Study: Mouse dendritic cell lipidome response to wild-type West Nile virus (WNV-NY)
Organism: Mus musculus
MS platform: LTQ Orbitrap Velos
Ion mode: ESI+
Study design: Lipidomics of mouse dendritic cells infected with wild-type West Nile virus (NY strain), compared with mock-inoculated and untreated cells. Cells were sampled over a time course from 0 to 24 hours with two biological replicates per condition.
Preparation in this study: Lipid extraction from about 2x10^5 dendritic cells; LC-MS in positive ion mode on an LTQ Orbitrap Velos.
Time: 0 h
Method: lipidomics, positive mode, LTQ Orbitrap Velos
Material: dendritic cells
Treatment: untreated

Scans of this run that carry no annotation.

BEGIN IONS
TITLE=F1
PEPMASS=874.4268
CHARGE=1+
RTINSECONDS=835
595.139 100
280.203 56
539.098 41
565.151 14
263.174 12
245.167 8
509.096 7
856.438 3
END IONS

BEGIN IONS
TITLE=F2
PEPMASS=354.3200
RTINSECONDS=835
116.054 100
206.970 38
103.076 16
224.981 14
290.044 8
245.064 7
318.241 4
320.000 4
244.057 3
117.058 3
278.043 3
END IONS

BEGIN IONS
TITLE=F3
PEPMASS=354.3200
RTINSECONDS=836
103.042 100
337.303 66
336.287 65
318.245 64
175.095 59
309.244 28
267.189 28
296.299 27
225.235 18
282.298 14
310.995 13
281.331 9
291.098 9
284.250 8
273.334 8
285.228 7
325.356 6
317.236 6
169.970 5
270.030 4
275.184 4
298.331 4
210.096 3
252.181 3
END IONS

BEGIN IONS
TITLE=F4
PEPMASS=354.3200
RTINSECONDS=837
103.103 100
318.352 82
175.161 65
336.354 64
337.273 42
267.030 32
290.934 18
282.253 15
225.252 13
296.306 13
279.984 13
300.352 10
182.178 9
270.176 8
206.983 7
179.041 7
200.996 6
298.308 5
219.873 5
319.369 5
117.131 5
163.193 5
231.161 4
221.129 4
134.076 4
301.033 4
308.255 3
256.242 3
297.229 3
184.039 3
END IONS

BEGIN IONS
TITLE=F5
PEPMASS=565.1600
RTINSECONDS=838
509.131 100
116.997 13
547.460 11
495.195 5
508.498 3
335.180 3
END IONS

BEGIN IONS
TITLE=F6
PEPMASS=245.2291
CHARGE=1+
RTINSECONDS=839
161.073 100
175.115 82
147.051 76
189.145 72
163.111 61
133.037 47
149.070 46
217.144 36
121.081 36
135.068 30
203.144 22
119.052 20
109.073 13
123.151 12
137.140 8
177.120 8
105.101 7
151.139 7
107.101 6
95.107 4
165.192 4
END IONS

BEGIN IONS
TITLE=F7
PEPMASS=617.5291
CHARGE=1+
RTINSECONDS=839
320.218 100
599.455 28
600.481 14
581.526 11
598.262 5
601.367 5
585.415 3
END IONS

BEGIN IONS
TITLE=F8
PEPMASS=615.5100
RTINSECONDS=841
598.195 100
318.293 38
597.356 24
557.472 16
457.362 15
606.118 11
336.280 9
559.368 7
599.131 5
572.921 5
358.181 4
416.398 4
466.901 4
594.487 3
596.076 3
552.290 3
END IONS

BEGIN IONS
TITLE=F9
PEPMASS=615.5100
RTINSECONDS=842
598.312 100
318.289 22
597.438 21
606.022 11
557.458 10
599.411 9
280.261 8
572.386 7
336.285 7
606.917 7
320.381 5
541.845 5
325.374 4
358.126 4
559.291 4
573.364 4
242.225 4
583.390 3
586.800 3
359.248 3
END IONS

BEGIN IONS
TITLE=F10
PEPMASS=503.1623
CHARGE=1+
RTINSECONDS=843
485.347 100
486.419 41
471.251 27
280.912 22
409.283 21
476.360 21
447.254 19
458.274 12
459.434 10
472.371 8
440.279 8
468.402 8
457.308 7
417.040 7
354.333 6
341.136 6
481.860 6
219.199 6
368.215 6
303.240 6
410.193 6
259.213 5
337.032 5
318.261 5
450.785 5
269.015 4
495.114 4
332.205 4
226.194 4
237.066 4
301.159 4
443.263 4
374.199 4
282.279 4
206.022 4
217.042 4
END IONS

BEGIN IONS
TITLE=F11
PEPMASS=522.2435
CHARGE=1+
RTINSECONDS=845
449.109 100
505.100 45
466.243 11
448.119 5
503.742 4
END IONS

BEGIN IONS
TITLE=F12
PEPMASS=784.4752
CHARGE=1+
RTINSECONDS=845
728.310 100
766.390 37
368.208 28
767.357 24
448.994 5
726.571 4
487.273 4
724.588 3
483.442 3
719.423 3
184.146 3
767.968 3
END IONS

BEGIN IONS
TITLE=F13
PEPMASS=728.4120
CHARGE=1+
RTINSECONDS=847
280.232 100
449.231 64
393.117 24
263.202 14
245.167 11
448.304 3
END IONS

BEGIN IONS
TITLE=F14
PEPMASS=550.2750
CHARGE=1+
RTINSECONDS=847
449.153 100
393.090 90
260.995 15
532.409 14
318.214 13
337.027 13
336.222 7
271.161 3
END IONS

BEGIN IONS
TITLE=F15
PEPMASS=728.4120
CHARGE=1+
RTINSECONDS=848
280.260 100
449.169 65
393.058 20
263.202 17
245.214 12
448.353 4
710.362 3
END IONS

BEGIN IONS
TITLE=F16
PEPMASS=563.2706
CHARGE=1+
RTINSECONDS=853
545.498 100
518.251 98
507.216 70
369.220 25
546.512 25
527.535 24
387.270 19
517.253 17
544.450 16
433.664 15
528.685 14
434.380 12
519.192 8
503.209 6
331.128 6
313.170 6
418.454 6
552.199 5
446.858 5
465.293 4
555.016 4
505.492 3
521.315 3
529.729 3
END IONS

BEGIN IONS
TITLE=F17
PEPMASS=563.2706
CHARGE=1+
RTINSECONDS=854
518.210 100
507.252 73
545.542 55
434.193 26
544.818 21
369.180 20
527.520 19
546.373 15
387.180 12
555.002 12
462.357 7
551.895 6
431.373 6
331.111 6
528.487 6
503.316 6
506.490 5
447.149 5
533.794 4
393.234 4
327.356 3
498.921 3
432.444 3
349.116 3
522.285 3
END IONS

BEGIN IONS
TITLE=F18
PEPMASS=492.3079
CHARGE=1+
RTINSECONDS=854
195.038 100
447.209 53
116.970 32
466.474 25
188.900 23
98.088 23
217.068 22
382.128 20
474.328 19
224.052 18
301.918 18
END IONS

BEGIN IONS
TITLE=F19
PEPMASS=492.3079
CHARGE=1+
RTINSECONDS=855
195.007 100
474.417 21
484.082 18
475.371 13
447.369 8
483.147 7
436.270 5
448.425 4
195.977 3
476.326 3
END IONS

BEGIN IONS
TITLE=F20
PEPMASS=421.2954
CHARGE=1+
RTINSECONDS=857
172.135 100
155.108 57
361.122 46
109.102 40
173.119 36
176.072 28
218.083 17
204.067 7
107.087 6
280.262 5
125.097 5
135.081 5
277.181 5
362.120 5
119.087 4
318.214 4
275.280 4
175.987 4
221.031 4
347.787 4
227.890 4
END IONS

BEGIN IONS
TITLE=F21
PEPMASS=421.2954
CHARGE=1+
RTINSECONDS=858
172.089 100
376.126 66
276.059 44
188.099 21
155.092 13
135.096 12
403.274 9
125.029 8
107.146 7
109.072 6
171.099 5
153.119 5
260.125 4
305.277 4
218.080 3
111.091 3
304.166 3
END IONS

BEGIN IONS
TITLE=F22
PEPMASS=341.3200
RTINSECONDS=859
296.243 100
281.222 36
299.227 20
324.318 18
296.925 7
323.222 6
END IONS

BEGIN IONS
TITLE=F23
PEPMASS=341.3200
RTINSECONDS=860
296.194 100
281.204 32
299.182 16
324.247 15
323.206 5
END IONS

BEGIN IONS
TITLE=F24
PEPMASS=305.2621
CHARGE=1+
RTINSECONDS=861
287.194 100
305.266 81
288.237 57
179.065 25
249.177 25
277.245 18
273.257 16
151.069 14
259.277 11
247.265 9
221.182 9
162.186 8
205.121 8
261.246 7
133.175 6
227.090 5
231.191 5
217.146 5
149.177 5
243.228 5
223.200 4
276.264 4
161.121 4
207.175 4
193.201 3
END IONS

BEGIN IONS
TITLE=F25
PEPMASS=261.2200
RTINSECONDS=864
243.236 100
163.111 18
149.140 11
161.134 7
177.223 7
187.163 7
147.165 7
135.171 7
219.175 6
173.219 5
121.127 5
201.245 4
244.091 4
145.118 4
END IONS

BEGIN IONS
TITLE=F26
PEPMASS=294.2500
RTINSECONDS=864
277.219 100
294.246 65
259.208 21
170.119 19
231.213 13
276.235 11
249.224 8
241.198 8
119.087 7
125.097 7
151.113 7
137.097 5
161.134 5
165.093 5
179.145 5
135.118 5
133.103 5
107.087 4
175.150 4
149.134 4
147.118 4
153.093 4
121.102 4
END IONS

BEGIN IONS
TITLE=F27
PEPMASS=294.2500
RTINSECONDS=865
277.192 100
276.175 67
170.078 29
259.187 18
210.121 11
241.149 8
231.245 6
224.214 5
END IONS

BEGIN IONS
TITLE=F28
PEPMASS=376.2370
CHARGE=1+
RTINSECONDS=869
297.127 100
91.055 72
321.033 54
147.058 45
284.297 44
245.000 36
163.017 27
320.117 26
322.970 22
153.187 21
362.413 21
157.828 21
91.107 20
151.185 20
221.946 18
275.343 18
138.179 17
END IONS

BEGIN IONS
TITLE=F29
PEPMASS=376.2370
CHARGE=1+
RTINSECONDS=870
321.123 100
359.148 96
358.254 62
331.245 59
320.268 35
297.150 27
316.238 24
341.160 17
360.091 17
313.230 14
319.176 12
344.209 12
293.293 10
264.253 10
318.303 10
335.137 10
279.125 9
302.216 9
261.286 9
304.156 8
334.292 8
209.008 7
333.187 7
332.241 6
294.160 6
156.173 6
340.064 6
153.136 5
170.169 5
330.126 5
269.186 5
171.198 5
181.154 5
157.157 5
276.341 5
193.176 5
END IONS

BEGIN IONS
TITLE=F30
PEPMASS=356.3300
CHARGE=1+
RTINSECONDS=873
318.250 100
338.260 71
311.264 70
339.240 35
238.228 34
216.126 21
296.281 20
324.306 19
266.224 17
217.210 15
267.075 14
268.008 14
284.248 14
300.247 13
293.319 12
265.173 11
307.259 9
320.289 9
280.177 9
237.232 8
312.239 8
326.139 7
294.323 7
343.182 6
248.252 5
321.240 5
228.049 5
292.232 4
340.139 4
314.238 4
229.161 4
282.259 4
226.190 4
329.251 4
240.221 4
179.081 3
END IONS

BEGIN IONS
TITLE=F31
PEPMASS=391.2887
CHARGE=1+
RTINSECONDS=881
148.965 100
279.124 82
373.369 55
359.279 54
113.080 25
166.987 21
261.168 19
374.313 12
355.278 10
303.231 8
317.251 8
346.211 8
333.239 6
349.378 6
334.256 5
361.232 5
372.399 5
191.059 5
363.310 4
263.228 4
277.217 4
251.254 4
293.296 4
291.161 4
331.206 3
195.130 3
END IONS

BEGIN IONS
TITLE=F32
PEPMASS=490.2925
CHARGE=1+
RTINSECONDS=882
195.038 100
116.969 22
END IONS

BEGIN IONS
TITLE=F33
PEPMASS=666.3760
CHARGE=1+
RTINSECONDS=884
621.315 100
509.189 57
433.158 27
453.127 24
279.117 20
223.054 20
271.207 12
335.181 10
215.145 7
565.251 5
397.062 3
377.095 3
147.118 3
END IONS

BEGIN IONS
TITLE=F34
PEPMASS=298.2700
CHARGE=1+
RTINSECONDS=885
298.268 100
281.241 69
142.132 29
141.129 26
122.106 25
121.103 17
263.230 15
143.135 11
280.256 11
123.109 10
124.085 7
160.143 7
245.218 7
124.121 7
123.119 6
123.081 6
253.244 5
186.139 5
134.006 5
109.007 4
END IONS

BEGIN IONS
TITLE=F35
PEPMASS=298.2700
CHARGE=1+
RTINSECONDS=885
281.251 100
280.294 21
263.245 10
281.877 4
END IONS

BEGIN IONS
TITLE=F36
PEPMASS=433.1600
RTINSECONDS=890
377.065 100
320.935 64
416.339 62
279.078 30
322.905 18
398.356 16
244.932 13
215.085 10
415.309 10
335.169 10
222.981 9
171.096 5
159.102 4
388.176 3
381.388 3
399.353 3
387.269 3
END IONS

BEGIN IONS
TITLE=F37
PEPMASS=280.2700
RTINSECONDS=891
280.266 100
263.240 45
245.229 28
123.118 6
109.102 6
95.087 6
141.129 6
121.102 5
142.131 5
149.134 4
151.150 4
165.166 4
114.093 4
135.118 3
137.134 3
128.108 3
262.228 3
170.156 3
179.182 3
163.150 3
156.140 3
184.171 3
221.228 3
147.118 3
133.103 3
97.102 3
175.150 2
161.134 2
198.187 2
122.106 2
189.165 2
153.129 2
111.118 1
100.077 1
119.087 1
107.086 1
END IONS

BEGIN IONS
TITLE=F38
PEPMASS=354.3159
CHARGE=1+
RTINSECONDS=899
175.042 100
318.370 82
336.402 58
337.395 55
267.163 51
282.270 40
309.287 29
281.133 27
345.899 26
297.208 19
269.153 19
146.194 18
322.233 16
296.337 13
250.940 12
171.215 12
326.723 11
266.158 10
279.125 10
204.108 10
241.102 10
151.090 10
175.789 10
227.054 10
195.038 8
339.111 8
291.281 8
295.017 8
335.153 6
294.368 6
325.936 6
225.146 6
285.024 6
128.037 5
313.918 5
182.161 4
END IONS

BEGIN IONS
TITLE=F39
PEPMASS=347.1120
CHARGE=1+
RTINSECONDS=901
196.970 100
291.029 94
190.958 69
247.030 62
329.198 16
180.989 14
83.018 14
311.232 13
299.078 5
330.310 4
315.292 4
269.202 4
211.189 3
END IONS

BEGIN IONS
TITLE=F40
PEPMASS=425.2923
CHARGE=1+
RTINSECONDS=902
408.316 100
407.420 78
379.201 28
380.256 20
393.155 17
365.294 12
397.235 11
389.133 11
337.244 10
409.112 9
275.320 8
340.073 8
416.826 8
369.180 8
353.283 7
343.388 7
355.336 7
237.082 6
351.411 6
209.190 6
296.337 6
313.277 6
367.387 6
383.345 5
406.755 5
335.264 5
354.202 4
420.276 4
327.356 4
194.946 4
371.399 4
183.004 4
322.262 4
253.848 4
341.025 4
283.239 3
END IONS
